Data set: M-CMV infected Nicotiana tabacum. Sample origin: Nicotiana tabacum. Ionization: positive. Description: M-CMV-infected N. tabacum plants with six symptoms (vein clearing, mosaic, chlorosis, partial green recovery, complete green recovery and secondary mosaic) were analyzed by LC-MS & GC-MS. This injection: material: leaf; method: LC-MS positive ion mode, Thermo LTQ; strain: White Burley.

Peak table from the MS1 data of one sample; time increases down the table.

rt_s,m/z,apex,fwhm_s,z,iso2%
375,850.3,1.7e4,4,-,-
375,779.9,1.1e4,3,-,-
376,841.7,1.4e4,6,-,-
376,843.6,1.2e4,5,-,-
376,763.7,1.1e4,6,-,-
376,647.8,1.0e4,3,1,-
376,937.9,2.5e4,4,-,-
376,659.7,1.5e4,5,-,-
376,828.6,1.5e4,4,-,-
377,871.9,4.1e4,5,1,-
377,802.7,3.1e4,3,-,-
377,789.8,2.4e4,5,1,-
377,698.4,2.0e4,3,-,-
377,810.6,1.7e4,4,1,-
377,642.5,1.6e4,4,1,-
377,866.3,1.2e4,4,-,-
377,976.2,1.2e4,4,-,-
377,854.9,1.2e4,7,-,-
377,956.8,1.0e4,11,-,-
377,186.9,4.3e4,13,-,-
377,637.9,3.5e4,4,-,-
377,141.1,3.4e4,5,-,-
377,738.6,2.1e4,3,1,-
377,863.3,1.9e4,4,-,-
377,876.1,1.7e4,4,-,-
377,835.6,1.2e4,4,-,-
377,949.7,1.2e4,4,-,-
377,616.4,1.2e4,3,-,-
377,891.5,1.1e4,6,-,-
377,937.3,1.1e4,2,-,-
377,916.8,1.1e4,2,-,-
378,882.3,5.8e4,4,1,14
378,880.0,5.4e4,5,-,-
378,864.2,2.2e4,3,-,-
378,312.6,1.2e4,2,-,-
378,858.5,1.1e4,6,-,-
378,880.4,4.9e4,5,-,-
378,348.2,1.5e4,6,-,-
378,853.5,1.3e4,4,-,-
379,301.3,2.0e4,13,-,-
379,93.0,4.8e4,15,-,-
379,201.0,3.2e4,23,-,-
379,203.1,3.1e4,17,-,-
379,139.1,3.2e4,10,-,-
379,331.2,1.1e4,10,-,-
380,179.3,2.1e4,14,-,-
380,206.1,1.4e4,34,-,-
380,204.1,4.5e4,17,-,-
380,324.3,1.1e4,19,-,-
380,237.1,1.0e4,24,-,-
381,202.0,2.3e4,34,-,-
381,288.1,1.1e4,15,-,-
381,105.9,4.4e4,17,-,-
382,195.2,4.6e4,5,-,-
383,200.1,2.8e4,34,-,-
383,165.0,2.5e4,37,-,-
383,286.2,1.2e4,23,-,-
383,295.0,2.6e4,8,-,-
383,295.9,1.5e4,13,-,-
383,94.1,1.3e4,21,-,-
383,232.0,1.1e4,20,-,-
383,233.2,1.0e4,25,-,-
383,196.9,4.4e4,22,-,-
384,303.5,1.9e4,10,-,-
384,298.0,1.0e4,16,-,-
385,115.1,3.7e4,35,-,-
386,194.0,2.1e4,24,-,-
387,310.0,1.2e4,26,-,-
387,188.0,1.7e4,19,-,-
387,186.1,4.7e4,24,-,-
387,184.1,3.6e4,38,-,-
389,213.0,1.9e4,6,-,-
392,193.2,1.2e4,22,-,-
394,162.1,2.1e4,31,-,-
399,209.9,2.7e4,36,-,-
408,303.5,1.3e4,13,-,-
419,162.2,1.6e4,8,-,-
421,303.5,1.3e4,8,-,-
427,162.1,1.2e4,22,-,-
434,303.5,1.2e4,3,-,-
